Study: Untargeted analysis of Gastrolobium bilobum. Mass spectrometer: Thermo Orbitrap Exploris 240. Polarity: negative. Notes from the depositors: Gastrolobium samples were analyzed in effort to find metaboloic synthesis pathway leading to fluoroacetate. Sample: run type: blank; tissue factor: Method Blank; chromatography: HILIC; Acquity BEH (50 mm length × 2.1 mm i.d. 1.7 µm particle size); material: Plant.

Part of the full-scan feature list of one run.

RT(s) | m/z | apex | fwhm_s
154 | 275.906 | 6.0e4 | 7
154 | 182.999 | 1.4e5 | 2
154 | 227.060 | 6.9e4 | 4
154 | 366.984 | 4.9e4 | 5
154 | 288.937 | 1.7e5 | 5
154 | 191.928 | 3.4e4 | 1
154 | 534.804 | 9.5e4 | 9
154 | 112.015 | 3.4e4 | 1
154 | 96.020 | 3.3e4 | 2
154 | 228.979 | 6.5e4 | 2
154 | 194.924 | 4.3e4 | 1
154 | 186.888 | 4.0e4 | 4
155 | 466.816 | 1.5e5 | 10
155 | 102.902 | 4.8e4 | 10
155 | 524.848 | 2.7e4 | 1
155 | 229.009 | 7.7e4 | 2
155 | 183.003 | 5.8e4 | 1
155 | 82.028 | 3.4e4 | 2
155 | 68.002 | 1.1e5 | 1
155 | 135.042 | 4.0e4 | 3
155 | 79.018 | 3.4e4 | 2
155 | 190.843 | 3.6e4 | 1
155 | 68.996 | 1.2e5 | 4
155 | 191.928 | 4.8e4 | 1
155 | 80.002 | 5.3e4 | 2
155 | 318.798 | 5.0e4 | 7
155 | 356.924 | 4.9e4 | 5
155 | 289.937 | 4.3e4 | 1
155 | 191.946 | 4.1e4 | 1
156 | 100.905 | 9.2e4 | 2
156 | 161.046 | 4.1e4 | 2
156 | 156.895 | 3.6e4 | 1
156 | 82.972 | 4.9e4 | 3
156 | 161.894 | 4.1e4 | 2
156 | 290.934 | 3.3e4 | 1
156 | 121.039 | 3.0e4 | 1
156 | 203.074 | 4.5e4 | 3
156 | 502.858 | 9.0e4 | 7
156 | 168.875 | 5.3e4 | 7
156 | 418.894 | 4.8e4 | 3
156 | 257.914 | 4.0e4 | 6
156 | 134.035 | 3.1e4 | 2
157 | 126.881 | 1.8e5 | 17
157 | 178.904 | 7.2e4 | 10
157 | 220.962 | 3.7e4 | 2
157 | 226.801 | 4.1e4 | 4
157 | 308.907 | 3.1e4 | 4
157 | 100.905 | 9.3e4 | 4
157 | 229.009 | 6.3e4 | 3
157 | 160.038 | 3.9e4 | 3
157 | 182.999 | 1.2e5 | 1
157 | 362.875 | 4.0e4 | 2
157 | 135.042 | 3.6e4 | 2
157 | 306.938 | 3.5e4 | 1
157 | 492.832 | 2.9e4 | 1
157 | 145.931 | 2.8e4 | 1
157 | 96.020 | 2.9e4 | 2
158 | 146.961 | 1.6e5 | 11
158 | 75.009 | 1.4e5 | 20
158 | 227.894 | 6.1e4 | 14
158 | 580.802 | 4.7e4 | 5
158 | 110.934 | 4.2e4 | 2
158 | 182.980 | 1.3e5 | 1
158 | 164.896 | 3.5e4 | 1
158 | 318.891 | 6.6e4 | 6
158 | 180.895 | 3.1e4 | 2
159 | 68.996 | 1.2e5 | 1
159 | 215.869 | 5.2e4 | 7
159 | 366.985 | 4.5e4 | 2
159 | 289.937 | 3.9e4 | 3
159 | 648.789 | 3.2e4 | 3
159 | 277.877 | 4.8e4 | 4
159 | 312.855 | 3.5e4 | 3
159 | 128.878 | 1.2e5 | 11
159 | 144.894 | 6.5e4 | 3
159 | 321.889 | 5.3e4 | 8
159 | 157.872 | 4.1e4 | 3
159 | 434.871 | 1.6e5 | 8
159 | 138.907 | 1.1e5 | 14
159 | 202.073 | 4.9e4 | 1
159 | 570.846 | 4.6e4 | 4
159 | 226.927 | 3.3e4 | 1
159 | 372.902 | 2.0e5 | 12
159 | 80.002 | 3.7e4 | 3
159 | 134.915 | 3.4e4 | 3
159 | 220.963 | 2.9e4 | 1
160 | 440.889 | 8.3e4 | 6
160 | 265.851 | 3.9e4 | 2
160 | 505.800 | 3.9e4 | 2
160 | 227.060 | 6.6e4 | 2
160 | 191.946 | 4.1e4 | 3
160 | 217.865 | 3.6e4 | 4
160 | 230.766 | 3.1e4 | 1
160 | 178.949 | 9.8e4 | 5
160 | 212.882 | 3.7e4 | 2
160 | 376.812 | 2.8e4 | 1
160 | 170.833 | 3.2e4 | 2
160 | 156.895 | 5.1e4 | 4
160 | 280.887 | 3.0e4 | 1
160 | 146.923 | 2.7e4 | 2
161 | 310.931 | 8.4e4 | 17
161 | 191.929 | 3.9e4 | 2
161 | 182.860 | 3.1e4 | 1
161 | 114.990 | 2.6e4 | 1
161 | 100.905 | 9.2e4 | 2
161 | 586.819 | 5.1e4 | 14
161 | 289.938 | 3.1e4 | 1
161 | 518.831 | 1.2e5 | 12
161 | 307.856 | 3.4e4 | 3
161 | 338.860 | 6.0e4 | 1
161 | 191.946 | 4.4e4 | 4
161 | 298.835 | 3.7e4 | 2
161 | 187.942 | 3.5e4 | 1
161 | 145.931 | 3.6e4 | 1
162 | 182.999 | 1.1e5 | 1
162 | 176.960 | 5.8e4 | 11
162 | 192.890 | 4.8e4 | 4
162 | 337.876 | 4.6e4 | 10
162 | 376.812 | 3.6e4 | 2
162 | 354.890 | 2.7e4 | 1
162 | 146.935 | 3.8e4 | 1
162 | 564.828 | 3.6e4 | 1
162 | 188.894 | 3.4e4 | 1
162 | 135.043 | 3.2e4 | 1
162 | 305.918 | 3.3e4 | 2
162 | 182.979 | 1.2e5 | 1
162 | 215.869 | 4.6e4 | 2
163 | 230.766 | 4.3e4 | 2
163 | 310.858 | 8.5e4 | 5
163 | 160.038 | 4.6e4 | 2
163 | 112.015 | 3.4e4 | 1
163 | 378.919 | 2.8e4 | 1
163 | 190.920 | 2.7e4 | 1
163 | 114.990 | 2.7e4 | 1
163 | 277.877 | 2.6e4 | 1
163 | 182.859 | 2.6e4 | 2
163 | 257.914 | 4.1e4 | 2
163 | 79.018 | 4.0e4 | 2
163 | 100.905 | 7.8e4 | 1
163 | 203.074 | 4.0e4 | 2
163 | 168.989 | 3.3e4 | 4
163 | 168.836 | 3.0e4 | 2
164 | 344.979 | 3.9e4 | 1
164 | 194.989 | 3.7e4 | 1
164 | 146.923 | 2.7e4 | 1
164 | 182.999 | 1.2e5 | 1
164 | 265.851 | 2.9e4 | 1
164 | 161.046 | 3.1e4 | 3
164 | 214.880 | 3.3e4 | 4
164 | 220.962 | 3.3e4 | 4
164 | 156.895 | 3.1e4 | 1
164 | 68.996 | 1.2e5 | 7
164 | 456.861 | 9.1e4 | 18
164 | 206.979 | 3.4e4 | 1
164 | 205.923 | 3.7e4 | 5
165 | 388.874 | 2.2e5 | 20
165 | 138.907 | 9.7e4 | 6
165 | 100.905 | 6.5e4 | 2
165 | 172.831 | 2.6e4 | 1
165 | 195.894 | 4.0e4 | 3
165 | 280.887 | 3.7e4 | 3
165 | 82.972 | 3.5e4 | 3
165 | 190.920 | 2.8e4 | 1
165 | 298.835 | 3.7e4 | 5
165 | 228.979 | 7.3e4 | 2
165 | 180.862 | 6.9e4 | 5
165 | 178.865 | 5.0e4 | 10
165 | 187.889 | 4.6e4 | 8
165 | 229.009 | 7.6e4 | 4
165 | 96.020 | 4.1e4 | 3
166 | 146.035 | 6.5e4 | 6
166 | 226.928 | 4.3e4 | 3
166 | 173.926 | 3.5e4 | 2
166 | 203.074 | 3.4e4 | 1
166 | 155.897 | 2.9e4 | 2
166 | 227.055 | 7.4e4 | 3
166 | 247.960 | 4.6e4 | 3
166 | 102.902 | 4.5e4 | 1
166 | 147.019 | 3.5e4 | 1
166 | 79.018 | 3.6e4 | 1
166 | 188.894 | 3.6e4 | 2
166 | 349.867 | 2.8e4 | 1
166 | 324.835 | 5.6e4 | 8
166 | 232.932 | 4.7e4 | 5
166 | 378.918 | 4.0e4 | 4
166 | 502.858 | 3.8e4 | 4
167 | 100.905 | 7.5e4 | 2
167 | 362.875 | 4.2e4 | 4
167 | 376.812 | 4.1e4 | 3
167 | 318.798 | 3.5e4 | 1
167 | 180.979 | 3.5e4 | 1
167 | 183.003 | 5.9e4 | 2
167 | 174.960 | 4.4e4 | 1
167 | 337.876 | 3.9e4 | 3
167 | 297.985 | 2.9e4 | 1
167 | 206.979 | 4.4e4 | 2
167 | 289.937 | 3.5e4 | 6
167 | 102.902 | 4.4e4 | 2
167 | 257.914 | 4.0e4 | 4
167 | 160.893 | 3.7e4 | 5
